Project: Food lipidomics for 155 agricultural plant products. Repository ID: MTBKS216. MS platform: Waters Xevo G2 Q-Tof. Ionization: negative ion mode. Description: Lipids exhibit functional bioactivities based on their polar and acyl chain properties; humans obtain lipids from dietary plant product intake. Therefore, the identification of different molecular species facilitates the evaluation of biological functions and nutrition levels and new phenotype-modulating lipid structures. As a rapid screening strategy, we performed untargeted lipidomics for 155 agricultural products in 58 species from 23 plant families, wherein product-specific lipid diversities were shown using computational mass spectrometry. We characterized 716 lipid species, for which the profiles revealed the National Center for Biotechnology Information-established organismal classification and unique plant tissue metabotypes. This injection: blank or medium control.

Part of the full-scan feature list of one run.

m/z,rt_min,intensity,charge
184.949,0.16,1.7e2,-
122.893,0.17,3.3e2,-
318.714,0.17,2.1e2,-
182.920,0.17,2.1e2,-
136.863,0.18,3.9e2,-
142.880,0.18,2.2e2,-
132.871,0.19,2.3e2,-
243.898,0.19,1.8e2,-
170.882,0.19,3.9e2,-
241.903,0.20,3.4e2,-
206.972,0.20,3.0e2,-
221.843,0.20,1.4e2,-
295.040,0.20,9.0e1,-
134.864,0.20,3.8e2,-
133.042,0.20,1.8e2,-
197.814,0.20,1.8e2,-
320.717,0.21,3.4e2,-
162.837,0.21,2.6e2,-
182.838,0.21,9.6e1,-
195.909,0.21,3.2e2,-
182.926,0.21,1.9e2,-
318.720,0.21,1.6e2,-
124.891,0.21,1.4e2,-
184.952,0.21,1.2e2,-
137.013,0.22,2.7e2,-
191.023,0.23,1.2e2,-
203.941,0.23,2.1e2,-
142.879,0.24,3.7e2,-
123.057,0.24,2.7e2,-
122.038,0.24,1.9e2,-
168.004,0.25,1.7e2,-
107.023,0.26,2.4e2,-
112.985,0.26,1.9e2,-
137.008,0.26,8.5e1,-
182.840,0.26,2.0e2,-
171.875,0.26,1.8e2,-
157.012,0.26,1.5e2,-
320.723,0.26,1.2e2,-
401.929,0.26,1.4e2,-
137.039,0.26,1.4e2,-
112.989,0.27,1.9e2,-
322.713,0.28,4.0e2,-
142.885,0.28,2.1e2,-
299.202,0.28,2.1e2,-
106.039,0.28,1.0e2,-
110.039,0.28,8.1e1,-
318.717,0.28,1.4e2,-
121.043,0.28,1.2e2,-
174.004,0.29,2.3e2,-
174.953,0.31,5.2e1,-
148.052,0.32,1.5e2,-
146.936,0.32,1.3e2,-
122.900,0.33,1.5e2,-
143.864,0.34,1.5e2,-
120.060,0.34,7.0e1,-
252.998,0.34,3.8e2,-
219.843,0.34,1.9e2,-
318.720,0.34,1.8e2,-
164.839,0.35,2.2e2,-
109.040,0.35,3.9e2,-
322.724,0.36,3.5e2,-
102.948,0.37,3.3e2,-
219.848,0.37,3.1e2,-
143.867,0.38,4.0e2,-
121.041,0.38,3.3e2,-
221.839,0.38,2.8e2,-
298.999,0.38,1.6e2,-
157.055,0.38,1.0e2,-
226.895,0.38,8.5e1,-
162.836,0.39,3.3e2,-
122.891,0.39,2.5e2,-
146.939,0.39,1.8e2,-
216.877,0.39,1.4e2,-
136.052,0.39,1.3e2,-
256.951,0.39,3.4e2,-
164.833,0.39,1.7e2,-
320.708,0.39,1.7e2,-
106.040,0.40,1.2e2,-
324.707,0.40,1.1e2,-
184.917,0.40,1.0e2,-
178.976,0.40,2.1e2,-
221.025,0.41,8.9e1,-
206.976,0.41,3.0e2,-
243.903,0.41,1.5e2,-
119.026,0.42,1.4e2,-
107.026,0.42,1.1e2,-
278.746,0.43,8.4e1,-
153.900,0.43,6.5e1,-
252.989,0.43,3.5e2,-
320.717,0.43,3.4e2,-
295.048,0.43,2.4e2,-
142.887,0.43,2.3e2,-
130.039,0.44,1.8e2,-
148.052,0.44,1.6e2,-
162.984,0.44,1.1e2,-
144.882,0.44,2.7e2,-
322.713,0.44,1.8e2,-
168.885,0.45,4.0e2,-
180.923,0.45,3.6e2,-
143.868,0.45,2.2e2,-
